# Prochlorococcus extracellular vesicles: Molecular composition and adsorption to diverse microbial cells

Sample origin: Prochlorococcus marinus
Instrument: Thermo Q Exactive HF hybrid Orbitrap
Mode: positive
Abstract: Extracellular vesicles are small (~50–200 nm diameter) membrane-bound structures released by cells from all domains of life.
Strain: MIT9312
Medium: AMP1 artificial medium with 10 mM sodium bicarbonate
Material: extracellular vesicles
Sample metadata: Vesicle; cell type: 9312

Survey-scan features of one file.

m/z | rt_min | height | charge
171.088 | 22.83 | 5.3e4 | -
244.934 | 22.83 | 5.1e4 | -
137.984 | 22.85 | 5.9e5 | -
87.056 | 22.85 | 4.9e5 | -
136.087 | 22.85 | 4.7e5 | -
163.133 | 22.85 | 2.6e5 | -
215.093 | 22.85 | 1.9e5 | -
219.989 | 22.85 | 1.7e5 | -
260.880 | 22.85 | 1.6e5 | -
97.040 | 22.85 | 1.3e5 | -
218.955 | 22.85 | 1.1e5 | -
98.061 | 22.85 | 1.1e5 | -
350.898 | 22.85 | 1.1e5 | -
165.964 | 22.85 | 9.0e4 | -
368.871 | 22.85 | 6.0e4 | -
284.888 | 22.87 | 5.9e5 | -
328.885 | 22.87 | 5.7e5 | 1
306.871 | 22.87 | 4.9e5 | -
122.970 | 22.87 | 2.8e5 | -
177.976 | 22.87 | 2.2e5 | -
346.889 | 22.87 | 2.0e5 | -
238.898 | 22.87 | 1.7e5 | -
242.878 | 22.87 | 1.2e5 | -
164.093 | 22.87 | 1.0e5 | -
166.934 | 22.87 | 9.3e4 | -
452.853 | 22.87 | 8.9e4 | -
216.085 | 22.87 | 8.1e4 | -
115.095 | 22.87 | 8.1e4 | -
102.092 | 22.87 | 7.3e4 | -
174.946 | 22.87 | 5.7e4 | -
203.956 | 22.88 | 6.4e5 | -
350.867 | 22.88 | 4.3e5 | -
136.950 | 22.88 | 3.8e5 | -
328.853 | 22.88 | 2.8e5 | -
284.927 | 22.88 | 1.9e5 | -
162.929 | 22.88 | 1.7e5 | -
474.834 | 22.88 | 1.1e5 | -
215.973 | 22.88 | 1.1e5 | -
325.915 | 22.88 | 9.9e4 | -
231.950 | 22.88 | 8.5e4 | -
180.159 | 22.88 | 7.9e4 | -
263.947 | 22.88 | 7.6e4 | -
288.860 | 22.88 | 5.4e4 | -
225.001 | 22.90 | 2.5e5 | -
347.897 | 22.90 | 1.4e5 | -
642.800 | 22.90 | 1.3e5 | -
191.104 | 22.90 | 1.0e5 | -
394.856 | 22.90 | 8.8e4 | -
227.970 | 22.91 | 4.9e5 | -
100.076 | 22.91 | 2.5e5 | -
148.967 | 22.91 | 2.1e5 | -
182.140 | 22.91 | 1.9e5 | -
566.791 | 22.91 | 1.6e5 | -
412.835 | 22.91 | 1.5e5 | -
102.034 | 22.91 | 1.4e5 | -
390.857 | 22.91 | 1.3e5 | -
368.845 | 22.91 | 1.2e5 | -
434.817 | 22.91 | 1.1e5 | -
558.818 | 22.91 | 1.1e5 | -
536.836 | 22.91 | 1.0e5 | -
326.852 | 22.91 | 8.5e4 | -
139.061 | 22.91 | 8.5e4 | -
496.818 | 22.91 | 8.3e4 | -
294.905 | 22.93 | 5.4e5 | -
242.914 | 22.93 | 3.8e5 | -
254.899 | 22.93 | 1.6e5 | -
334.874 | 22.93 | 1.4e5 | -
518.799 | 22.93 | 1.3e5 | -
434.849 | 22.93 | 1.2e5 | -
352.875 | 22.93 | 8.8e4 | -
386.874 | 22.93 | 8.5e4 | -
310.887 | 22.94 | 5.2e5 | -
374.857 | 22.94 | 5.1e5 | -
530.814 | 22.94 | 4.7e5 | 1
332.893 | 22.94 | 4.1e5 | -
394.895 | 22.94 | 4.1e5 | -
290.884 | 22.94 | 3.5e5 | -
214.939 | 22.94 | 3.1e5 | -
184.920 | 22.94 | 2.7e5 | -
121.973 | 22.94 | 2.5e5 | -
284.907 | 22.94 | 1.5e5 | -
268.902 | 22.94 | 1.2e5 | -
726.783 | 22.94 | 1.2e5 | -
245.949 | 22.96 | 6.2e5 | -
250.892 | 22.96 | 3.4e5 | -
129.031 | 22.96 | 2.4e5 | -
356.856 | 22.96 | 1.9e5 | -
228.934 | 22.97 | 6.4e5 | -
372.893 | 22.97 | 6.4e5 | -
836.789 | 22.97 | 5.6e5 | -
416.851 | 22.97 | 5.4e5 | -
293.909 | 22.97 | 5.3e5 | -
414.850 | 22.97 | 4.8e5 | -
544.798 | 22.97 | 2.3e5 | -
179.093 | 22.97 | 1.9e5 | -
289.939 | 22.97 | 1.9e5 | -
862.714 | 22.97 | 1.7e5 | -
128.876 | 22.97 | 1.6e5 | -
650.788 | 22.99 | 6.7e5 | -
628.805 | 22.99 | 5.4e5 | -
478.877 | 22.99 | 3.8e5 | -
734.769 | 22.99 | 3.4e5 | -
480.821 | 22.99 | 2.5e5 | -
348.878 | 22.99 | 2.0e5 | -
506.835 | 22.99 | 8.9e4 | -
254.932 | 23.00 | 5.9e5 | -
774.788 | 23.00 | 5.0e5 | -
350.879 | 23.00 | 3.7e5 | -
306.889 | 23.00 | 3.4e5 | -
546.794 | 23.00 | 3.4e5 | -
818.752 | 23.00 | 3.2e5 | -
756.753 | 23.00 | 2.3e5 | -
454.842 | 23.00 | 2.3e5 | -
628.779 | 23.00 | 2.0e5 | -
168.077 | 23.00 | 1.7e5 | -
396.848 | 23.00 | 1.4e5 | -
478.858 | 23.00 | 1.2e5 | -
694.753 | 23.02 | 6.5e5 | -
610.803 | 23.02 | 3.7e5 | -
778.735 | 23.02 | 3.4e5 | -
334.898 | 23.02 | 2.6e5 | -
372.861 | 23.02 | 2.4e5 | -
140.068 | 23.02 | 2.2e5 | -
703.818 | 23.02 | 1.9e5 | -
138.066 | 23.03 | 4.1e5 | -
672.769 | 23.05 | 6.3e5 | -
234.077 | 23.05 | 4.1e5 | -
438.833 | 23.05 | 3.7e5 | -
712.788 | 23.05 | 3.5e5 | -
782.736 | 23.05 | 3.5e5 | -
796.769 | 23.05 | 3.2e5 | -
126.103 | 23.05 | 2.1e5 | -
532.814 | 23.05 | 2.0e5 | -
880.751 | 23.05 | 1.9e5 | -
130.969 | 23.05 | 9.7e4 | -
860.790 | 23.06 | 4.2e5 | -
787.800 | 23.06 | 4.2e5 | -
858.770 | 23.06 | 4.2e5 | -
756.800 | 23.06 | 2.8e5 | -
586.786 | 23.06 | 2.8e5 | -
798.790 | 23.06 | 2.2e5 | -
226.930 | 23.06 | 1.5e5 | -
824.803 | 23.06 | 1.3e5 | -
610.770 | 23.08 | 3.8e5 | -
871.781 | 23.08 | 2.9e5 | -
650.761 | 23.08 | 2.8e5 | -
504.806 | 23.08 | 2.5e5 | -
652.759 | 23.08 | 2.5e5 | -
822.698 | 23.08 | 2.4e5 | -
809.781 | 23.08 | 1.8e5 | -
800.715 | 23.09 | 2.8e5 | -
745.809 | 23.09 | 2.3e5 | -
716.734 | 23.12 | 5.4e5 | -
163.098 | 23.12 | 2.1e5 | -
462.878 | 23.14 | 1.0e5 | -
111.092 | 23.15 | 2.1e5 | -
566.805 | 23.17 | 4.6e5 | -
87.092 | 23.17 | 2.7e5 | -
814.276 | 23.17 | 2.4e5 | -
792.796 | 23.17 | 1.4e5 | -
382.890 | 23.18 | 4.3e5 | -
527.835 | 23.18 | 2.8e5 | -
212.033 | 23.18 | 2.2e5 | -
752.275 | 23.18 | 2.0e5 | -
851.773 | 23.18 | 1.9e5 | -
783.276 | 23.18 | 1.3e5 | -
647.781 | 23.20 | 3.4e5 | -
292.920 | 23.20 | 2.8e5 | -
687.755 | 23.20 | 2.5e5 | -
784.781 | 23.20 | 2.2e5 | -
762.799 | 23.20 | 1.7e5 | -
806.765 | 23.20 | 1.7e5 | -
89.071 | 23.20 | 9.7e4 | -
840.782 | 23.21 | 3.5e5 | -
677.776 | 23.21 | 1.6e5 | -
734.818 | 23.21 | 1.4e5 | -
129.332 | 23.23 | 3.9e5 | -
818.799 | 23.23 | 3.2e5 | -
122.547 | 23.23 | 3.1e5 | -
706.340 | 23.23 | 2.5e5 | -
151.098 | 23.23 | 1.2e5 | -
664.349 | 23.24 | 1.0e5 | -
292.876 | 23.26 | 3.2e5 | -
190.954 | 23.26 | 2.6e5 | -
315.906 | 23.27 | 5.8e5 | -
678.852 | 23.27 | 3.7e5 | -
360.896 | 23.27 | 3.3e5 | -
554.852 | 23.27 | 2.5e5 | -
882.773 | 23.29 | 2.8e5 | -
722.815 | 23.29 | 2.3e5 | -
840.731 | 23.29 | 1.3e5 | -
426.868 | 23.30 | 6.6e5 | -
838.230 | 23.30 | 5.4e5 | -
355.929 | 23.30 | 5.0e5 | -
360.923 | 23.30 | 4.7e5 | -
896.786 | 23.30 | 4.4e5 | -
772.285 | 23.30 | 3.7e5 | -
224.014 | 23.30 | 3.6e5 | -
745.808 | 23.30 | 2.9e5 | -
816.249 | 23.30 | 2.7e5 | -
